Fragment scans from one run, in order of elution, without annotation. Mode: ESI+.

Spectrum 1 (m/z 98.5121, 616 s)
  '78.0004': 19
  '82.9984': 19
  '87.0037': 100
  '96.0109': 94
  '96.9280': 4

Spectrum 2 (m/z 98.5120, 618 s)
  '78.0021': 18
  '82.9980': 21
  '87.0053': 100
  '88.0059': 21
  '95.0123': 20
  '96.0085': 15
  '96.1296': 24

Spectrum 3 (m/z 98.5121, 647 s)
  '86.0061': 6
  '87.0043': 54
  '90.9476': 16
  '95.0116': 25
  '96.0090': 100

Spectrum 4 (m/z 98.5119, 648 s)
  '74.9535': 4
  '85.9995': 6
  '87.0058': 83
  '88.0055': 12
  '90.9468': 10
  '95.0118': 18
  '95.9505': 5
  '96.0090': 100
  '97.0058': 7

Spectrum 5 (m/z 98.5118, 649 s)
  '86.0064': 31
  '87.0050': 89
  '89.9561': 7
  '90.9458': 16
  '95.0143': 41
  '95.9816': 8
  '96.0083': 100
  '96.1168': 8

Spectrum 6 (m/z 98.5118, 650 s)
  '86.0066': 16
  '87.0037': 83
  '90.9464': 15
  '96.0098': 100

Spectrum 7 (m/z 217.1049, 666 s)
  '90.9477': 21
  '112.0858': 12
  '113.9613': 19
  '117.9695': 17
  '129.0976': 20
  '149.9615': 17
  '151.9327': 11
  '165.1605': 16
  '167.9549': 5
  '217.1033': 100

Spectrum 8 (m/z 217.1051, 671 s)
  '92.9005': 9
  '114.9693': 4
  '133.9273': 10
  '140.9830': 10
  '146.9957': 8
  '170.9407': 11
  '188.1742': 8
  '193.9881': 17
  '204.9923': 7
  '217.1037': 100

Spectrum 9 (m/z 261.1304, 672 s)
  '124.0146': 7
  '129.0583': 13
  '143.0043': 13
  '154.9649': 16
  '257.9066': 7
  '259.1078': 10
  '261.1307': 100

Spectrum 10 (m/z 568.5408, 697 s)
  '127.0728': 2
  '142.0761': 2
  '162.0784': 2
  '170.1532': 42
  '171.1567': 6
  '181.0930': 2
  '382.3631': 4
  '439.4195': 3
  '440.4322': 3
  '490.4317': 2
  '516.0857': 2
  '565.4015': 3
  '565.4421': 3
  '566.4734': 2
  '568.5399': 100

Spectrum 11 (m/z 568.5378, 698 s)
  '84.0825': 2
  '113.1003': 2
  '121.0654': 2
  '170.1530': 29
  '174.0979': 1
  '184.1695': 1
  '227.2094': 2
  '277.1770': 1
  '364.3626': 2
  '382.3674': 2
  '439.4308': 2
  '456.4554': 1
  '550.5369': 2
  '551.5152': 1
  '564.7466': 1
  '565.4338': 2
  '565.4821': 1
  '565.5156': 2
  '566.4548': 1
  '566.5385': 1
  '568.5434': 100

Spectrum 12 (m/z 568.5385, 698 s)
  '112.1106': 3
  '113.0944': 3
  '133.0846': 2
  '137.1104': 3
  '170.1542': 49
  '171.1565': 7
  '336.3763': 2
  '382.3718': 2
  '439.4294': 3
  '456.4419': 2
  '550.5297': 4
  '566.4969': 3
  '568.5411': 100

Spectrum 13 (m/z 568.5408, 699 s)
  '113.0975': 2
  '170.1539': 58
  '171.1552': 8
  '268.2394': 3
  '364.3558': 3
  '382.3661': 3
  '439.4281': 4
  '456.4508': 2
  '565.4720': 3
  '566.5128': 3
  '568.5410': 100

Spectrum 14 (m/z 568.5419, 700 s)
  '170.1539': 65
  '171.1579': 5
  '241.2282': 3
  '439.4236': 3
  '456.4544': 3
  '565.4695': 3
  '565.5526': 4
  '566.4576': 4
  '568.5406': 100

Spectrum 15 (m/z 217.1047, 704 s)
  '140.1557': 11
  '161.1294': 11
  '174.1823': 9
  '217.1035': 100

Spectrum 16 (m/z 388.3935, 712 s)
  '81.0712': 12
  '85.1002': 13
  '93.0684': 13
  '95.0839': 23
  '109.1017': 23
  '110.1072': 12
  '121.1015': 17
  '135.1214': 11
  '149.1344': 30
  '163.1526': 15
  '190.1730': 15
  '191.1631': 11
  '191.1822': 10
  '203.1755': 14
  '207.2155': 11
  '243.2097': 13
  '245.2238': 13
  '352.7646': 12
  '371.3632': 10
  '372.3671': 14
  '386.3799': 64
  '388.3975': 100

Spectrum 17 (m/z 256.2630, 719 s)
  '85.0975': 8
  '88.0764': 9
  '107.0876': 11
  '115.1160': 9
  '172.1727': 7
  '192.1869': 3
  '198.1194': 7
  '256.2610': 100

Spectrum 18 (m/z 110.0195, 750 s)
  '86.0050': 23
  '87.0045': 47
  '88.0602': 5
  '88.9994': 9
  '95.0125': 21
  '96.0088': 100
  '98.9489': 13
  '110.0184': 15

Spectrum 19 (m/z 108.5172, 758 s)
  '85.0066': 31
  '87.0044': 58
  '87.0610': 9
  '96.0087': 100
  '99.8675': 26
  '99.9417': 17

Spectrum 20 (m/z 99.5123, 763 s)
  '87.0049': 33
  '88.0067': 39
  '89.9531': 11
  '90.9462': 14
  '96.0088': 40
  '97.0099': 100

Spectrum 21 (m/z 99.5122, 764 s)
  '74.9411': 4
  '77.9998': 7
  '87.0034': 53
  '87.0507': 6
  '88.0047': 26
  '96.0087': 75
  '97.0096': 100

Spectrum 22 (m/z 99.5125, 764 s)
  '78.0009': 8
  '87.0042': 76
  '87.0954': 10
  '87.9245': 7
  '88.0024': 16
  '88.0224': 10
  '96.0096': 100
  '97.0089': 54
  '97.0779': 4

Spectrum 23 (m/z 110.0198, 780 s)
  '77.9978': 16
  '86.0048': 26
  '87.0043': 59
  '90.9518': 21
  '95.0119': 22
  '96.0091': 100
  '99.9497': 17

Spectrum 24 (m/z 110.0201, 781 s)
  '86.0070': 10
  '87.0052': 100
  '95.0111': 43
  '95.9135': 14
  '96.0105': 78
  '98.0147': 24
  '98.1176': 6
  '99.0205': 6
  '107.0218': 9

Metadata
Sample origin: Homo sapiens
Instrument: maXis
This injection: treatment: diet with more than 30 types of plants; method: maXis QTOF LC-MS
Dataset: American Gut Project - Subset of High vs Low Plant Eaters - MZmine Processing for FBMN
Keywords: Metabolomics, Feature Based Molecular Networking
